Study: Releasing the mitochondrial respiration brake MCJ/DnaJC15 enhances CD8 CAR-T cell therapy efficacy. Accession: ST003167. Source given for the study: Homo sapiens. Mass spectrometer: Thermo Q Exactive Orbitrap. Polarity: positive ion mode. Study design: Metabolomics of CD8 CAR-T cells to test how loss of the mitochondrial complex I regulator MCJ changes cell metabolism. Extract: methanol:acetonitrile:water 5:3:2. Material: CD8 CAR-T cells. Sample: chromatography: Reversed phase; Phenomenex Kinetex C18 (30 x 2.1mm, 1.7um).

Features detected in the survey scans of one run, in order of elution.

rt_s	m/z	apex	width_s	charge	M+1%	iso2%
20	189.959	5.2e4	15	-	-	-
20	115.957	4.5e4	11	-	-	-
20	190.967	3.8e4	16	-	-	-
20	158.981	3.6e4	10	-	-	-
20	362.826	3.0e4	9	-	-	-
20	230.140	2.4e4	2	-	-	-
20	275.960	2.4e4	13	-	-	-
20	221.092	2.0e4	2	-	-	-
20	129.935	2.0e4	6	-	-	-
20	445.827	1.9e4	2	-	-	-
20	263.103	8.1e4	2	-	-	-
20	198.011	7.4e4	8	-	-	-
20	280.962	5.7e4	19	-	-	-
20	245.092	3.2e4	2	-	-	-
20	174.995	2.8e4	6	-	-	-
20	174.957	2.5e4	3	-	-	-
20	200.008	2.3e4	5	-	-	-
20	308.858	1.8e4	4	-	-	-
20	209.118	1.8e4	3	-	-	-
21	201.073	2.3e4	2	-	-	-
21	199.097	1.8e4	4	-	-	-
21	129.055	1.6e4	5	-	-	-
21	173.960	5.7e4	15	-	-	-
21	179.092	2.9e4	4	-	-	-
21	232.961	1.0e5	21	-	-	-
21	99.531	4.8e4	12	-	-	-
21	126.972	2.7e4	16	-	-	-
21	183.986	2.2e4	2	-	-	-
21	264.875	2.0e4	5	-	-	-
21	246.910	1.7e4	6	-	-	-
22	111.055	9.1e4	28	-	-	-
22	485.358	6.0e4	3	-	-	-
22	550.217	4.6e4	21	-	-	-
22	269.925	3.2e4	13	-	-	-
22	191.962	2.8e4	13	-	-	-
22	141.007	2.7e4	9	-	-	-
22	97.076	2.0e4	6	-	-	-
22	246.134	2.0e4	9	-	-	-
22	302.914	1.9e4	9	-	-	-
22	276.898	1.7e4	2	-	-	-
22	170.961	9.2e4	15	-	-	-
22	171.102	4.7e4	5	-	-	-
22	151.028	3.3e4	20	-	-	-
22	281.165	2.8e4	19	-	-	-
22	173.957	2.7e4	11	-	-	-
22	398.993	2.2e4	12	-	-	-
22	327.008	1.6e4	5	-	-	-
22	207.138	1.6e4	5	-	-	-
23	236.957	7.7e4	19	-	-	-
23	235.960	6.5e4	19	-	-	-
23	120.024	5.4e4	20	-	-	-
23	201.986	4.7e4	19	-	-	-
23	242.965	4.5e4	14	-	-	-
23	228.899	4.3e4	14	-	-	-
23	219.948	4.1e4	18	-	-	-
23	149.017	3.9e4	8	-	-	-
23	182.033	3.6e4	8	-	-	-
23	154.123	2.0e4	9	-	-	-
23	167.082	1.9e4	8	-	-	-
23	251.185	1.7e4	6	-	-	-
23	198.001	3.4e4	15	-	-	-
23	108.081	1.7e4	7	-	-	-
23	256.263	1.6e4	7	-	-	-
23	132.081	8.8e4	1	-	-	-
23	225.185	2.3e4	13	-	-	-
23	610.184	1.9e4	10	-	-	-
23	213.045	1.9e4	6	-	-	-
24	94.065	3.0e4	18	-	-	-
24	186.034	2.6e4	9	-	-	-
24	123.092	1.7e4	6	-	-	-
24	187.097	2.0e4	7	-	-	-
24	191.956	1.8e4	5	-	-	-
25	130.008	5.3e4	20	-	-	-
25	162.034	1.9e4	8	-	-	-
25	119.086	2.7e4	4	-	-	-
25	126.091	1.9e4	11	-	-	-
25	168.077	1.6e4	5	-	-	-
26	126.990	1.9e4	7	-	-	-
26	204.087	1.7e4	3	-	-	-
26	148.097	1.5e4	2	-	-	-
27	84.960	6.5e4	20	-	-	-
27	214.987	6.5e4	16	-	-	-
27	158.003	6.1e4	21	-	-	-
27	176.972	2.9e4	12	-	-	-
27	157.122	2.1e4	8	-	-	-
27	187.127	2.1e4	15	-	-	-
27	149.032	1.9e4	5	-	-	-
27	101.071	1.7e4	5	-	-	-
27	168.066	1.6e4	3	-	-	-
27	173.030	1.9e4	10	-	-	-
27	145.050	2.1e4	6	-	-	-
27	237.221	2.0e4	6	-	-	-
27	214.217	1.6e4	4	-	-	-
27	190.988	1.5e4	5	-	-	-
28	200.972	9.6e4	20	-	-	-
28	252.944	7.5e4	20	-	-	-
28	214.004	7.1e4	14	-	-	-
28	145.035	5.8e4	21	-	-	-
28	210.933	5.8e4	12	-	-	-
28	172.019	5.3e4	17	-	-	-
28	171.102	4.3e4	6	-	-	-
28	130.967	4.0e4	11	-	-	-
28	253.962	3.9e4	14	-	-	-
28	199.030	3.5e4	15	-	-	-
28	238.928	3.2e4	12	-	-	-
28	148.019	3.0e4	17	-	-	-
28	251.960	2.9e4	10	-	-	-
28	253.951	2.7e4	12	-	-	-
28	154.997	1.9e4	4	-	-	-
28	224.063	1.8e4	7	-	-	-
28	95.049	1.8e4	6	-	-	-
28	148.076	1.7e4	6	-	-	-
28	331.049	1.6e4	4	-	-	-
28	159.084	1.5e4	9	-	-	-
28	143.034	1.5e4	4	-	-	-
28	213.139	9.1e4	22	-	-	-
28	110.060	8.8e4	29	-	-	-
28	97.040	3.6e4	21	-	-	-
28	183.986	3.0e4	2	-	-	-
28	148.977	2.8e4	15	-	-	-
28	181.993	2.5e4	11	-	-	-
28	129.979	2.1e4	11	-	-	-
28	103.131	2.0e4	5	-	-	-
28	193.989	1.8e4	5	-	-	-
29	625.237	2.0e4	11	-	-	-
29	224.996	1.7e4	2	-	-	-
29	327.008	1.5e4	2	-	-	-
29	181.086	1.5e4	3	-	-	-
29	173.985	7.0e4	14	-	-	-
29	128.019	5.9e4	19	-	-	-
29	228.232	4.8e4	27	-	-	-
29	149.030	4.0e4	13	-	-	-
29	241.998	3.7e4	13	-	-	-
29	213.006	3.4e4	5	-	-	-
29	227.164	2.7e4	15	-	-	-
29	154.984	2.1e4	7	-	-	-
29	270.118	2.0e4	12	-	-	-
29	177.980	1.8e4	2	-	-	-
29	157.086	3.9e4	13	-	-	-
29	149.018	3.6e4	8	-	-	-
29	147.055	2.3e4	7	-	-	-
29	213.018	2.1e4	10	-	-	-
29	93.070	1.7e4	4	-	-	-
30	295.094	9.3e4	6	-	-	-
30	442.147	8.7e4	6	-	-	-
30	192.138	4.1e4	6	-	-	-
30	149.019	4.0e4	4	-	-	-
30	171.035	3.6e4	16	-	-	-
30	458.689	3.2e4	2	-	-	-
30	128.107	2.9e4	20	-	-	-
30	275.983	2.8e4	12	-	-	-
30	164.107	2.6e4	16	-	-	-
30	240.180	2.4e4	4	-	-	-
30	251.185	2.2e4	5	-	-	-
30	220.891	1.9e4	3	-	-	-
30	241.180	1.9e4	10	-	-	-
30	621.068	1.1e5	2	-	-	-
30	239.149	7.1e4	3	-	-	-
30	116.107	6.5e4	31	-	-	-
30	261.917	3.9e4	9	-	-	-
30	227.984	2.6e4	11	-	-	-
30	190.979	2.0e4	10	-	-	-
31	621.819	8.3e4	2	-	-	-
31	208.133	1.9e4	3	-	-	-
31	706.512	9.0e4	1	-	-	-
31	195.088	7.4e4	21	-	-	-
31	617.697	5.5e4	2	-	-	-
31	706.656	4.4e4	1	-	-	-
31	157.974	3.4e4	12	-	-	-
31	125.060	3.4e4	7	-	-	-
31	186.956	2.8e4	15	-	-	-
31	214.123	2.4e4	11	-	-	-
31	618.450	4.4e4	2	-	-	-
31	199.133	3.9e4	21	-	-	-
31	158.118	2.7e4	5	-	-	-
32	139.112	9.5e4	2	-	-	-
32	238.201	8.7e4	1	-	-	-
32	446.260	8.4e4	2	-	-	-
32	304.212	7.6e4	2	-	-	-
32	503.157	6.4e4	3	-	-	-
32	221.117	6.2e4	16	-	-	-
32	448.290	6.1e4	1	-	-	-
32	213.185	5.4e4	22	-	-	-
32	347.022	5.4e4	1	-	-	-
32	302.196	4.8e4	2	-	-	-
32	172.153	3.8e4	17	-	-	-
32	251.200	2.9e4	21	-	-	-
32	182.994	2.7e4	7	-	-	-
32	139.963	8.0e4	17	-	-	-
32	490.285	5.8e4	2	-	-	-
32	110.009	5.7e4	15	-	-	-
32	206.089	4.7e4	22	-	-	-
32	140.002	4.1e4	15	-	-	-
32	150.128	4.0e4	5	-	-	-
32	167.034	3.8e4	22	-	-	-
32	150.055	3.5e4	3	-	-	-
32	96.961	3.3e4	5	-	-	-
32	210.110	1.1e5	1	-	-	-
32	181.029	9.9e4	19	-	-	-
32	169.122	8.0e4	5	-	-	-
